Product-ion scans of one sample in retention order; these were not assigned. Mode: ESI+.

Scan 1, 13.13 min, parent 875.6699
Masse 788.590, Int. 36
Masse 788.598, Int. 55
Masse 788.606, Int. 71
Masse 788.622, Int. 68
Masse 788.629, Int. 42
Masse 788.641, Int. 20
Masse 817.634, Int. 16
Masse 875.662, Int. 73
Masse 875.683, Int. 100

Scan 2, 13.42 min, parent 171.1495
Masse 72.048, Int. 5
Masse 84.080, Int. 5
Masse 89.068, Int. 8
Masse 89.072, Int. 8
Masse 128.954, Int. 5
Masse 171.149, Int. 100

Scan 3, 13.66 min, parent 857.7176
Masse 799.641, Int. 36
Masse 799.649, Int. 63
Masse 799.661, Int. 100
Masse 799.669, Int. 94
Masse 799.677, Int. 68
Masse 799.693, Int. 47
Masse 857.716, Int. 77
Masse 857.725, Int. 62

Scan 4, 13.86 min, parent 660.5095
Masse 331.251, Int. 6
Masse 340.296, Int. 13
Masse 568.519, Int. 6
Masse 604.522, Int. 13
Masse 658.435, Int. 13
Masse 660.503, Int. 100

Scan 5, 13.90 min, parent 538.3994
Masse 505.087, Int. 28
Masse 521.137, Int. 46
Masse 521.143, Int. 38
Masse 523.378, Int. 19
Masse 538.391, Int. 100
Masse 538.398, Int. 82
Masse 538.405, Int. 91

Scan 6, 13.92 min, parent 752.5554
Masse 750.310, Int. 7
Masse 752.549, Int. 93
Masse 752.560, Int. 100

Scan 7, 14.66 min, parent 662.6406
Masse 644.633, Int. 92
Masse 644.640, Int. 93
Masse 644.654, Int. 46
Masse 662.632, Int. 100
Masse 662.647, Int. 100

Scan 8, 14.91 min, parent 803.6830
Masse 59.063, Int. 5
Masse 708.705, Int. 5
Masse 803.677, Int. 78
Masse 803.685, Int. 72
Masse 803.693, Int. 100

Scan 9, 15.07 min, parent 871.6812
Masse 871.622, Int. 19
Masse 871.643, Int. 50
Masse 871.659, Int. 63
Masse 871.668, Int. 90
Masse 871.676, Int. 68
Masse 871.684, Int. 94
Masse 871.697, Int. 100
Masse 871.718, Int. 63
Masse 871.739, Int. 39
Masse 871.772, Int. 11

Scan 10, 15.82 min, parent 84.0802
Masse 84.050, Int. 10
Masse 84.077, Int. 90
Masse 84.081, Int. 100
Masse 84.085, Int. 75
Masse 84.087, Int. 45

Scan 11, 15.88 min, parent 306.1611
Masse 80.955, Int. 5
Masse 306.159, Int. 100
Masse 306.164, Int. 65

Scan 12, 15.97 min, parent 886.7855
Masse 869.712, Int. 7
Masse 886.779, Int. 68
Masse 886.796, Int. 100

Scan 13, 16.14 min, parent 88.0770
Masse 88.111, Int. 15
Masse 88.112, Int. 45
Masse 88.113, Int. 100
Masse 88.115, Int. 96
Masse 88.116, Int. 44
Masse 88.117, Int. 14

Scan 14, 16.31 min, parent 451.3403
Masse 59.061, Int. 29
Masse 451.335, Int. 100
Masse 451.344, Int. 74

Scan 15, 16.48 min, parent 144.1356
Masse 60.047, Int. 22
Masse 102.089, Int. 22
Masse 102.093, Int. 28
Masse 102.125, Int. 11
Masse 144.136, Int. 100

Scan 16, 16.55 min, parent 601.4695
Masse 601.202, Int. 15
Masse 601.365, Int. 27
Masse 601.386, Int. 21
Masse 601.431, Int. 42
Masse 601.441, Int. 73
Masse 601.448, Int. 95
Masse 601.459, Int. 73
Masse 601.466, Int. 100
Masse 601.490, Int. 32
Masse 601.947, Int. 32

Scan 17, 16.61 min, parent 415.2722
Masse 59.065, Int. 5
Masse 355.243, Int. 11
Masse 357.155, Int. 11
Masse 371.025, Int. 11
Masse 415.271, Int. 100

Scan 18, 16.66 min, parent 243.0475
Masse 141.993, Int. 19
Masse 141.999, Int. 19
Masse 165.998, Int. 24
Masse 183.017, Int. 71
Masse 183.023, Int. 100
Masse 183.027, Int. 52
Masse 184.987, Int. 24
Masse 184.991, Int. 29
Masse 187.144, Int. 24
Masse 243.050, Int. 67

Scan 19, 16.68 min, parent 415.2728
Masse 357.124, Int. 8
Masse 357.156, Int. 8
Masse 415.271, Int. 100

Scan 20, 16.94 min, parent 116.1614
Masse 72.082, Int. 5
Masse 74.098, Int. 100

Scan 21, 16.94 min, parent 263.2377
Masse 104.991, Int. 100
Masse 105.000, Int. 100
Masse 132.132, Int. 76
Masse 132.139, Int. 100

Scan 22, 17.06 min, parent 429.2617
Masse 429.227, Int. 48
Masse 429.233, Int. 43
Masse 429.242, Int. 48
Masse 429.248, Int. 62
Masse 429.256, Int. 100
Masse 429.265, Int. 43
Masse 429.271, Int. 67
Masse 429.283, Int. 71
Masse 429.292, Int. 33
Masse 429.297, Int. 29

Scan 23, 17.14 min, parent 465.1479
Masse 301.136, Int. 80
Masse 448.114, Int. 61
Masse 465.142, Int. 100

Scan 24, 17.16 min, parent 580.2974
Masse 301.129, Int. 34
Masse 301.134, Int. 47
Masse 301.141, Int. 100
Masse 301.146, Int. 53
Masse 302.138, Int. 44
Masse 302.143, Int. 72
Masse 302.150, Int. 56
Masse 302.155, Int. 34
Masse 580.291, Int. 63
Masse 580.298, Int. 69

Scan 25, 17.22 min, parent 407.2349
Masse 59.063, Int. 14
Masse 59.067, Int. 20
Masse 407.231, Int. 92
Masse 407.237, Int. 100

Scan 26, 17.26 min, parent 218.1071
Masse 98.974, Int. 10
Masse 158.009, Int. 100
Masse 158.013, Int. 95
Masse 159.009, Int. 10
Masse 159.949, Int. 10
Masse 218.106, Int. 42
Masse 218.110, Int. 42

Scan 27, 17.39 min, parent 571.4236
Masse 513.297, Int. 20
Masse 527.157, Int. 8
Masse 527.287, Int. 8
Masse 562.902, Int. 12
Masse 571.421, Int. 55
Masse 571.428, Int. 100

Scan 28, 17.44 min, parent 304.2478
Masse 111.116, Int. 37
Masse 113.058, Int. 32
Masse 113.061, Int. 58
Masse 113.064, Int. 37
Masse 199.162, Int. 42
Masse 199.166, Int. 100
Masse 199.170, Int. 63
Masse 199.176, Int. 42
Masse 287.141, Int. 32
Masse 287.215, Int. 32

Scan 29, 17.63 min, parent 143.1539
Masse 84.082, Int. 22
Masse 101.093, Int. 11
Masse 101.103, Int. 11
Masse 101.107, Int. 17
Masse 101.112, Int. 17
Masse 101.949, Int. 11
Masse 102.092, Int. 11
Masse 125.134, Int. 11
Masse 143.152, Int. 78
Masse 143.157, Int. 100

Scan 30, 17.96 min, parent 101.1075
Masse 55.054, Int. 3
Masse 59.064, Int. 31
Masse 59.075, Int. 7
Masse 60.050, Int. 3
Masse 60.083, Int. 3
Masse 83.022, Int. 3
Masse 101.106, Int. 100
Masse 101.111, Int. 49

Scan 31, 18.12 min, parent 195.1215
Masse 88.112, Int. 6
Masse 89.056, Int. 12
Masse 89.063, Int. 19
Masse 133.084, Int. 12
Masse 153.063, Int. 12
Masse 163.081, Int. 12
Masse 167.125, Int. 12
Masse 177.106, Int. 12
Masse 195.121, Int. 100
Masse 195.125, Int. 82

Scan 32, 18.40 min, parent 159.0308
Masse 54.985, Int. 5
Masse 98.974, Int. 100
Masse 98.977, Int. 65
Masse 98.979, Int. 45
Masse 159.028, Int. 20

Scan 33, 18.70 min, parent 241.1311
Masse 157.105, Int. 37
Masse 180.976, Int. 63
Masse 180.980, Int. 100
Masse 200.024, Int. 37

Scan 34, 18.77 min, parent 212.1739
Masse 84.079, Int. 24
Masse 84.082, Int. 32
Masse 84.088, Int. 24
Masse 128.046, Int. 16
Masse 153.103, Int. 32
Masse 170.127, Int. 24
Masse 195.117, Int. 72
Masse 195.121, Int. 100
Masse 195.125, Int. 100

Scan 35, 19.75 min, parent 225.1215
Masse 166.064, Int. 43
Masse 169.096, Int. 57
Masse 183.118, Int. 57
Masse 225.118, Int. 100

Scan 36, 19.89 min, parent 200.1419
Masse 98.974, Int. 100
Masse 98.977, Int. 95
Masse 139.998, Int. 83
Masse 140.003, Int. 78
Masse 158.991, Int. 22
Masse 158.995, Int. 55
Masse 159.030, Int. 33
Masse 159.034, Int. 28
Masse 200.140, Int. 22

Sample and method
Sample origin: Homo sapiens
Preparation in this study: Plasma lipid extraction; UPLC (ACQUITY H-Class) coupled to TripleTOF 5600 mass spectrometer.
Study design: Plasma lipidomics of women with cervical intraepithelial neoplasia grades 1 and 2/3, cervical cancer, and healthy controls. The study asks how plasma lipids change along progression from normal to precancer to cancer.
Material: plasma
Clinical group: healthy control
Project: Comparable plasma lipid changes in patients with high-grade cervical intraepithelial neoplasia and patients with cervical cancer
Tags: Cervical cancer, Lipid metabolism
Accession: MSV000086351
